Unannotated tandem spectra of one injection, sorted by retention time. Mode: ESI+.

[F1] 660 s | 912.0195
226.9500|166  375.2570|134  480.5502|245  494.5627|265  539.2427|161  557.2152|999  558.2207|235  909.2038|136  909.5472|258  909.6309|142

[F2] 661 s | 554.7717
271.1530|364  311.9843|347  411.3117|358  412.3135|375  419.2744|427  551.3582|999  551.5137|347  551.8893|352  552.3558|866  552.5087|497

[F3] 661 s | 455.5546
115.0705|538  184.8931|615  199.1744|637  201.0912|637  284.7618|604  348.7140|571  350.3172|549  352.2852|999  420.2477|538  453.2627|659

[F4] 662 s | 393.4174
158.9666|902  255.1017|644  322.9716|515  324.8675|709  325.0612|612  354.9538|692  391.1916|451  391.2347|999

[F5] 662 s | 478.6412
128.1514|353  149.0184|408  184.8895|353  395.1346|333  433.3163|605  441.2969|999  442.3644|340  459.2810|428  476.8223|353  477.1143|340

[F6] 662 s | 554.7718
226.9480|409  278.0798|363  281.9418|375  352.8988|295  397.2976|301  519.8412|324  551.3527|948  551.6287|488  552.3585|999  552.4902|335

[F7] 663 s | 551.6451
122.0962|999  155.0645|712  314.3467|649  397.2878|799  411.3071|999  469.1854|774  481.2640|862  492.5460|712  504.2197|724  549.4556|974

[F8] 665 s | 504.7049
256.2920|312  332.2926|293  333.2949|517  334.3351|235  347.6714|247  362.3050|270  363.3061|243  374.3060|999  437.2406|613  486.4218|355

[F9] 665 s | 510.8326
258.2816|90  373.7248|107  441.2931|131  469.3194|90  492.5467|97  507.3092|89  508.3313|253  508.5835|999  508.6686|98  509.2747|108

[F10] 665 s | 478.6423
127.1445|390  141.1671|455  177.1116|374  185.8867|447  289.1808|877  312.0934|357  433.3270|723  441.2979|999  476.1022|561  476.3058|390

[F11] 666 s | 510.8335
226.9523|66  254.2785|102  268.2944|144  282.3197|86  441.3008|202  507.3012|70  507.3296|149  508.3340|86  508.5854|999  508.8131|72

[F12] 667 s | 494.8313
158.9625|115  226.9501|573  294.9390|130  362.9234|310  455.3112|999  456.3138|179  463.2798|138  492.3430|169  492.5516|185  493.3110|120

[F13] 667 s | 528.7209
226.9509|248  243.0281|130  320.6836|152  363.1515|193  455.2596|130  455.2997|146  525.2925|999  525.3909|202  526.3008|373  526.4002|177

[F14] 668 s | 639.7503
173.0850|343  226.9512|700  255.1384|363  260.2325|369  283.2613|999  513.2861|343  569.3135|483  570.3412|382  636.4641|566  637.4367|490

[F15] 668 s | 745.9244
200.9518|466  251.1247|514  305.2088|504  336.2126|456  337.8636|485  362.9278|504  505.3118|504  508.5954|475  742.4648|504  743.5647|999

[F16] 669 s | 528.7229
136.1132|235  191.1878|262  226.9482|926  327.9317|244  457.2994|221  463.7808|217  491.3392|267  525.2875|999  525.8627|253  526.2891|769

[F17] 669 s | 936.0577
226.9510|334  477.2499|294  503.2399|516  534.2631|999  551.2668|306  552.2359|334  579.2576|869  580.2628|621  629.2300|303  667.2849|359

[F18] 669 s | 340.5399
102.0911|749  133.0825|843  135.1145|625  144.1388|734  151.0196|718  186.1872|625  242.2471|999  257.0200|796  315.2166|921  326.1866|687

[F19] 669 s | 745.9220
121.0884|466  226.9520|433  275.1992|425  285.2390|716  469.9368|449  494.5684|458  519.2886|999  632.3511|425  742.4589|491  743.5242|807

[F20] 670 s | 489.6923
165.0860|355  226.9586|500  262.1263|371  425.1539|371  431.3918|371  447.3513|371  456.2576|524  486.2971|387  487.3266|612  487.3697|999

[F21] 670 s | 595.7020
133.0825|509  173.0797|472  175.0721|463  226.9478|999  243.1196|490  248.2448|500  283.3250|555  294.9397|648  525.2897|592  593.4373|527

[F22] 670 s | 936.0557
226.9484|354  465.2238|209  504.2484|329  506.2659|276  534.2630|472  551.2594|282  579.2601|999  580.2594|355  625.2667|211  639.2773|207

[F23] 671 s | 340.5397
128.1056|448  135.0036|448  146.0129|427  184.8804|395  200.1967|999  295.1847|479  307.1340|479  326.1723|437  327.2008|552  337.9623|437

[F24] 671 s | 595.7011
155.0685|377  226.9522|999  247.1708|399  362.9202|444  430.9044|533  525.2941|695  526.2894|732  551.5023|377  587.4105|422  593.5087|385

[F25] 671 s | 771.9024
179.1364|221  226.9507|999  294.9318|189  309.2262|170  362.9312|285  430.9135|269  498.8978|516  605.4759|183  634.8771|205  769.4789|199

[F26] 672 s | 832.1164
226.9528|267  377.9071|253  473.3194|227  501.3628|379  523.4687|370  587.3946|199  718.7391|213  729.5629|999  730.5664|906  830.5657|210

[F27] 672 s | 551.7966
184.8885|113  254.2861|151  418.2575|122  442.2116|118  481.2590|138  482.2717|202  492.5602|176  493.5509|138  497.2801|999  498.2830|363

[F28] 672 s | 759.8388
158.9638|383  268.0952|379  632.3308|999  633.3348|409  634.3352|465  635.3506|383  636.3609|483  649.3804|297  719.5501|310  757.5147|314

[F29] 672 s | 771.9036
158.9619|182  226.9510|999  348.3036|168  362.9366|265  430.9171|173  498.9016|314  566.8928|229  634.8753|204  769.4816|159  769.5355|157

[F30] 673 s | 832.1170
226.9520|229  473.3245|369  501.3557|248  575.4604|248  659.5245|200  729.5639|999  730.5696|898  731.5558|274  747.2601|207  829.5384|420

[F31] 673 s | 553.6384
297.2154|60  441.2153|146  493.5605|63  497.2790|999  498.2820|370  522.3047|60  550.6320|207  551.3546|429  551.5004|559  551.6272|58

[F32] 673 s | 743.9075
226.9507|999  265.9647|549  277.2231|504  303.0716|549  312.9601|540  430.9163|576  472.9012|657  489.3571|603  631.3776|720  741.4441|549

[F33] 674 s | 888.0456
441.2873|550  455.2767|537  455.3083|462  551.2251|626  552.2300|455  610.2632|443  611.2564|999  612.2520|575  816.5229|430  885.7262|474

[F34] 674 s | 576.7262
282.3120|212  307.1121|439  363.1704|691  364.1751|330  475.2960|716  476.2942|243  520.3522|999  536.5686|236  573.4489|218  574.4567|479

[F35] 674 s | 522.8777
111.0527|601  122.0955|568  184.8859|999  270.3216|863  348.1515|568  455.3117|636  457.3296|591  482.3578|693  520.5388|681  521.3375|772

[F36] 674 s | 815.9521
149.1016|449  158.9628|708  226.9511|999  427.8538|449  430.9211|458  515.8091|399  548.5862|425  780.5048|399  812.5679|558  813.6475|616

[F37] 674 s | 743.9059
135.0044|373  226.9478|373  401.9326|458  430.9178|439  469.9258|566  607.3530|554  685.5444|433  725.4901|476  741.4807|680  741.5807|999

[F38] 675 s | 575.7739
284.8111|182  363.1671|480  371.1628|242  471.3708|235  475.2984|448  507.1660|189  520.3563|491  540.3512|207  572.3102|235  573.4490|999

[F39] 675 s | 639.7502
192.9446|749  217.2034|710  226.9518|999  243.9351|723  362.9398|763  569.3184|881  571.3096|788  575.5023|828  636.4496|894  637.3550|749

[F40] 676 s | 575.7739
172.0654|150  209.1230|156  363.1568|165  442.3178|147  520.3550|235  540.3525|162  572.5833|147  573.2923|159  573.3477|432  573.4484|999

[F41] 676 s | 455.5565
129.8959|182  151.1450|197  184.8974|220  230.0861|190  353.3134|235  419.2607|266  419.7497|194  453.3908|999  453.5417|205  453.7998|380

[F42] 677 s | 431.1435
158.9621|205  226.9521|999  227.9591|69  294.9387|97  311.2896|61  362.9276|56  373.7187|51  429.2769|103  429.3208|136  429.3846|47

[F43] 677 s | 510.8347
282.3169|190  286.3104|107  338.3725|126  441.2938|107  464.4394|130  469.3269|251  492.5441|180  508.3325|188  508.5817|999  510.8391|143

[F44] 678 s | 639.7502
225.2433|454  226.9473|654  283.2631|717  386.2532|463  436.9559|481  513.4078|591  559.2488|472  569.3173|481  570.3158|472  637.3967|999

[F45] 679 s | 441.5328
226.9456|99  283.0701|69  309.0367|74  315.1949|69  371.1588|129  438.5022|999  439.1528|74  439.2333|130  439.2807|93  439.5055|819

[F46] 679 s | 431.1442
158.9636|246  197.1843|82  226.9510|999  355.2474|95  364.0120|81  415.2564|139  416.2571|101  428.2316|99  429.2769|125  429.3200|215

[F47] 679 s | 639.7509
156.0932|363  265.9649|461  284.2647|526  303.1471|337  311.2925|486  535.4258|350  569.3119|999  636.4889|324  637.4379|435  637.5497|467

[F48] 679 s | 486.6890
216.9225|838  226.9524|462  261.1315|494  266.3043|473  275.1197|473  314.1361|570  359.1317|570  395.2228|483  417.1506|999  485.1706|548

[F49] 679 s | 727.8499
169.0176|300  226.9525|441  315.0995|300  315.1737|364  569.3281|306  589.4888|329  657.3802|470  685.4329|999  687.4500|441  725.4927|476

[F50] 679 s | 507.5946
254.2828|421  282.3097|337  423.4405|321  437.2332|417  442.2969|245  464.4431|999  465.3720|301  469.3265|582  504.3721|333  505.3869|325

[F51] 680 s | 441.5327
165.0119|105  186.0915|123  217.0974|103  371.1572|173  395.3222|111  397.3502|95  438.2371|103  438.5023|744  439.2411|481  439.5038|999

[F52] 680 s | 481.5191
150.1017|260  292.3202|279  294.1770|194  311.1954|222  441.2920|999  442.2970|204  446.7918|227  478.4849|213  478.5546|208  479.4048|483

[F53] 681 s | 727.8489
226.9491|892  303.2653|333  320.8648|353  453.1774|406  657.3775|353  660.4593|326  685.4301|999  686.4244|573  686.4650|786  725.4698|526

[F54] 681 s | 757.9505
215.1319|307  226.9491|366  268.0928|317  535.2834|396  632.3340|999  633.3315|618  634.3434|623  635.3465|331  692.8345|317  755.4603|999

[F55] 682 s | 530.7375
158.9588|304  165.1860|225  218.1544|176  226.9515|999  243.9368|228  331.1576|169  458.2623|190  465.4284|335  527.4009|173  528.3984|194

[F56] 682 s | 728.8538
126.0335|455  134.0899|365  158.9631|515  226.9500|581  281.9741|373  657.4114|388  673.8887|343  685.4357|999  725.4305|343  725.5552|470

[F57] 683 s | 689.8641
118.0904|177  131.0819|164  226.9485|389  314.2288|173  526.2823|260  686.4425|385  686.5201|251  687.4849|999  687.5833|212  687.8330|173

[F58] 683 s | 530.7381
150.1313|170  158.9614|210  226.9520|999  257.0749|229  268.7460|177  362.9220|380  455.3087|236  528.0735|170  528.3560|170  528.4348|292

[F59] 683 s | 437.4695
186.2196|416  217.0980|425  232.0849|408  300.9664|441  301.1805|475  315.1714|441  320.8625|408  357.1338|391  371.1651|558  435.2778|999

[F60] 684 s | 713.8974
215.1325|241  242.9232|241  446.8940|232  455.3091|251  645.9285|232  710.5120|313  711.3401|232  711.4327|999  711.5174|284  711.5653|450

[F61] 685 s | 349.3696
202.2348|500  213.7863|458  217.0716|375  218.1752|427  227.7977|416  281.9275|406  303.1483|375  322.1788|375  347.1736|624  347.2240|999

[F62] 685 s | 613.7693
116.1033|680  210.1452|666  327.0000|710  453.0345|724  479.4353|724  492.5451|956  581.3564|768  611.3686|710  611.4280|956  611.9351|999

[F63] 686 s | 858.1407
208.0997|555  226.9472|406  430.9113|466  441.2945|423  501.3589|479  755.5847|999  756.5863|787  854.7501|728  855.7448|457  856.6078|479

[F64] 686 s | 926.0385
226.9507|603  299.1916|415  494.5628|999  495.5703|642  521.2552|873  571.2322|767  615.2192|676  799.5447|709  800.5630|357  923.7083|425

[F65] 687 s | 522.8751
184.8971|392  270.2390|400  271.2405|392  298.2755|585  456.3333|525  505.4831|429  520.4360|999  520.5723|489  520.8246|407  521.3395|392

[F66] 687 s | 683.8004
227.1994|564  265.9689|412  277.1509|404  346.2318|999  347.2382|519  613.3461|465  638.9644|419  680.7089|419  681.3840|496  681.5519|503

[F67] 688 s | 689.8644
226.9505|999  227.1293|483  253.1352|517  271.0773|711  353.2277|703  463.3035|542  643.4145|508  686.4364|847  687.3923|770  687.4758|703

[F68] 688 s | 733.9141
219.1114|412  226.9526|999  294.9448|632  337.2365|619  430.9106|426  526.9280|374  718.0067|380  730.4561|490  731.5287|432  731.5766|458

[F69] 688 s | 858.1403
165.0128|178  207.0941|288  270.9758|181  499.3450|231  566.8898|209  585.4520|186  755.5771|999  756.5881|881  855.5817|203  855.7416|257

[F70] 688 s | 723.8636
129.9867|156  158.9648|106  279.1968|98  430.9107|140  663.4568|999  664.4570|727  665.4570|238  666.4794|138  721.5214|188  721.5634|138

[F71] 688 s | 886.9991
226.9474|701  362.9210|432  441.3020|808  469.3344|443  475.3138|999  494.5689|758  549.2588|438  608.2555|533  609.2706|511  611.2880|460

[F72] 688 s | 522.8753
130.1615|322  213.1765|335  227.2012|322  270.2472|611  270.3125|316  283.2762|316  455.2746|434  479.3584|309  520.4297|999  521.3040|881

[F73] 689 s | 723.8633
136.1528|184  172.1721|181  227.2550|395  274.2825|217  663.6119|999  664.6172|328  665.6171|315  720.9805|187  721.6503|211  721.6930|254

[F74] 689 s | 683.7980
227.2537|820  242.9840|553  257.0284|535  346.3165|999  615.6404|802  664.7874|571  680.6304|553  681.5646|580  681.6075|615  681.7061|624

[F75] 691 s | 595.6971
112.0778|458  159.0025|742  302.2444|486  337.3563|531  363.0138|660  423.3464|467  506.7093|449  525.4089|696  558.6913|458  593.6188|999

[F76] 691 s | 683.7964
109.1271|93  173.1200|98  227.2529|999  228.2568|134  248.2577|90  563.4895|103  615.6401|283  616.6536|125  660.2402|91  681.6541|168

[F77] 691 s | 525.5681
237.2462|96  369.2327|119  388.9425|98  456.9715|98  506.4406|96  522.7186|999  523.3948|127  523.4104|98  523.5452|139  523.7227|488

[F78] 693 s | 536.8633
130.0175|395  200.1476|257  200.9958|251  227.0075|479  266.0214|999  290.8735|317  349.2332|251  403.2933|251  520.6294|251  534.6088|305

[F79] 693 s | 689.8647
689.8311|999

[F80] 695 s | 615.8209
125.1182|269  159.0406|365  222.1937|235  223.1868|221  355.2401|211  361.3105|240  383.4162|288  553.7267|259  612.4772|202  613.6389|999

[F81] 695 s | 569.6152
116.1107|290  159.0407|241  227.0594|999  264.2698|241  297.1380|246  301.1228|309  365.8375|241  431.1171|261  566.8936|328  567.9056|285

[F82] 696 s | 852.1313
189.1764|149  227.0585|269  348.4189|247  349.4247|185  501.5967|269  547.7506|185  549.7485|331  755.9471|999  769.9763|230  848.9725|202

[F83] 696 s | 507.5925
207.2318|694  266.0927|666  273.1888|735  361.2974|694  373.3477|791  441.5107|999  469.5501|722  481.5193|805  488.6857|722  492.7839|888

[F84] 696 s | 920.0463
227.0618|344  477.4934|406  493.4965|354  506.5116|693  535.4941|428  563.5386|927  578.5656|999  579.5632|500  622.5765|378  651.5972|413

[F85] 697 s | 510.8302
228.0679|120  441.5054|122  469.5567|120  476.0624|122  490.6975|128  492.7917|118  493.7928|99  508.5689|276  508.6511|99  508.8248|999

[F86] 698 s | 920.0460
477.4914|761  491.4824|653  506.5090|511  518.4836|548  536.4974|533  563.5356|999  578.5641|744  604.5516|675  622.5805|505  651.5950|583

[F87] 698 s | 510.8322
261.2694|86  441.5079|122  464.6683|86  466.7182|129  492.7150|128  492.7933|89  507.5729|100  508.5726|95  508.8269|999  508.8998|94

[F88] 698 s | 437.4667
149.1138|511  165.0953|650  184.9910|558  302.3402|453  315.3023|755  321.3540|546  375.3880|511  427.0877|453  434.4954|871  435.4987|999

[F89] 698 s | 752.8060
615.7919|228  616.8109|95  617.8098|44  693.6813|97  695.6826|48  709.7200|999  710.7241|692  711.7221|516  712.7273|203  713.7314|42

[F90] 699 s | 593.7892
509.5211|738  525.5441|999  530.7076|728  551.8743|588  575.7836|570  590.7077|598  590.7717|635  590.8147|476  591.7251|486  591.8837|897

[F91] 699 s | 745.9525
252.2012|55  431.3304|53  615.7894|156  653.6328|56  709.7211|999  710.7268|310  742.8057|67  742.9375|75  743.8146|62  743.9437|85

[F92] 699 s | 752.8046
465.4925|49  615.7905|189  693.6831|50  695.6799|53  709.7203|999  710.7270|474  711.7216|684  712.7229|222  713.7322|95  749.9063|51

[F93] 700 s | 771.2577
172.1995|287  227.0605|995  266.0951|351  363.1042|561  431.1182|347  499.1363|557  499.1808|388  567.1697|789  635.1831|999  768.8795|274

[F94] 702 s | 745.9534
228.0711|27  332.4069|27  470.1498|30  615.7962|39  653.6419|33  693.6774|68  709.7213|999  710.7285|288  742.9259|28  743.1637|36

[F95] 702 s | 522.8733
216.1346|773  227.0684|854  321.0110|709  429.4023|725  439.9283|693  477.5324|725  492.5335|790  503.5342|790  505.7382|854  519.6281|999

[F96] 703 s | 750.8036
615.7912|40  693.6838|76  694.6826|36  709.7216|999  710.7252|466  711.7236|554  712.7233|284  713.7266|56  746.9240|34  747.8955|52

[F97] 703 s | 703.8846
159.0372|550  227.0611|791  363.1008|474  431.1195|999  499.1430|330  567.1612|235  700.8703|214  701.7245|223  701.8303|568  701.8704|278

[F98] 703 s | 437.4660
109.1502|641  135.1438|538  150.0997|679  226.8436|487  253.0047|576  255.1808|756  321.0154|474  390.0339|538  434.4950|999  435.5002|948

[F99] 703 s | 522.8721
155.1396|619  249.9309|788  252.9920|731  342.8503|760  456.5366|999  459.5436|731  464.6515|633  464.7376|802  520.6707|661  520.8215|872

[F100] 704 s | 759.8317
227.0590|443  363.1160|197  621.6655|385  632.6326|999  633.6443|202  634.6457|520  635.6606|194  636.6659|531  756.8400|299  757.9651|274

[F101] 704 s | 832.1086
207.1983|181  227.0581|192  349.4016|120  473.5536|119  501.5949|136  545.7183|108  729.9149|999  730.9183|571  731.9220|164  814.0491|150

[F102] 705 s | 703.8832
227.0604|688  266.0912|200  295.0780|197  363.0999|467  431.1201|999  499.1431|307  567.1577|317  568.1594|175  701.7347|243  701.8732|599

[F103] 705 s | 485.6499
130.0495|504  227.0626|999  359.3010|504  415.4149|474  416.9658|435  442.5103|425  443.5320|445  482.5006|474  483.5009|672  483.5450|485

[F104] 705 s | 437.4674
107.1407|788  149.1018|676  184.9738|929  210.2191|999  249.1388|689  301.3211|689  371.3434|929  391.3912|816  433.8929|703  434.4920|900

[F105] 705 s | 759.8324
268.2246|334  323.3374|244  621.6659|406  622.6696|241  632.6361|999  633.6309|381  634.6549|316  636.6709|234  637.6450|302  757.8376|248

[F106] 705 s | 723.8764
419.4765|376  499.4837|999  500.4795|362  611.6620|718  612.6709|237  657.6719|214  685.7694|261  686.7653|226  721.1667|240  721.8174|214

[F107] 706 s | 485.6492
158.0236|476  227.0557|653  265.2515|523  290.2766|514  317.2017|448  332.3389|560  442.5094|607  482.4935|999  482.5688|542  483.5806|616

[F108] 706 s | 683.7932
263.2490|843  266.2767|779  371.2839|701  444.5120|688  613.6417|999  615.7986|727  616.7986|843  680.8501|662  681.7440|805  681.8323|856

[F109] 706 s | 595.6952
159.0409|471  173.1623|538  227.0593|999  390.0426|490  460.1122|461  507.8138|461  522.0613|519  547.5234|471  582.2991|471  593.7787|586

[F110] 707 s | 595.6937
171.1440|383  189.2288|431  217.2090|328  279.2586|328  459.1736|342  469.4610|363  525.5381|999  526.5525|356  586.7836|397  593.7570|410

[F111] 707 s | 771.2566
159.0380|271  227.0616|999  363.1039|318  431.1186|340  499.1493|340  635.1797|479  703.1910|443  767.8995|443  767.9906|267  768.8873|611

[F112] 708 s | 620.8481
135.0701|884  170.1742|980  244.0566|961  266.0844|942  363.0952|999  390.4476|942  402.1285|922  604.6481|942  617.7708|942  618.8361|904

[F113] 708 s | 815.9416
227.0613|999  291.3309|446  403.3843|320  604.7068|320  745.7844|365  748.8421|371  786.4042|333  813.9278|452  813.9785|433  814.0402|786

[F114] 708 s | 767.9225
159.0378|539  227.0593|999  363.0950|307  431.1183|357  463.5244|296  499.1430|460  543.5328|423  567.1621|278  655.7113|357  764.8271|270

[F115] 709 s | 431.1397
91.0197|40  159.0392|103  209.1938|33  227.0600|999  249.0171|36  301.2767|39  364.1050|33  415.4620|55  429.4822|66  429.5252|189

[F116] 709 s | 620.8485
98.0797|826  130.0571|746  215.1535|706  217.2135|853  469.5435|666  554.6252|626  577.8137|746  605.9071|666  617.7576|999  618.8244|666

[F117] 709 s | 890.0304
515.4916|218  551.4976|289  552.5314|161  575.5427|259  593.5673|189  610.5347|221  611.5469|999  612.5512|314  886.9875|169  887.9936|504

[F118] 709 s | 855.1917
207.1982|84  499.5802|79  501.5941|136  502.5963|62  549.7526|78  571.7435|55  755.9429|999  756.9444|419  757.9526|100  853.1345|51

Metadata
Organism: Cyanobacteria
MS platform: maXis
Preparation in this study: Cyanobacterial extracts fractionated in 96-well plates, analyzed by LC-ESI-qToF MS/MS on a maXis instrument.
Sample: method: LC-ESI-qToF MS/MS, maXis
Data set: Cyanobacteria
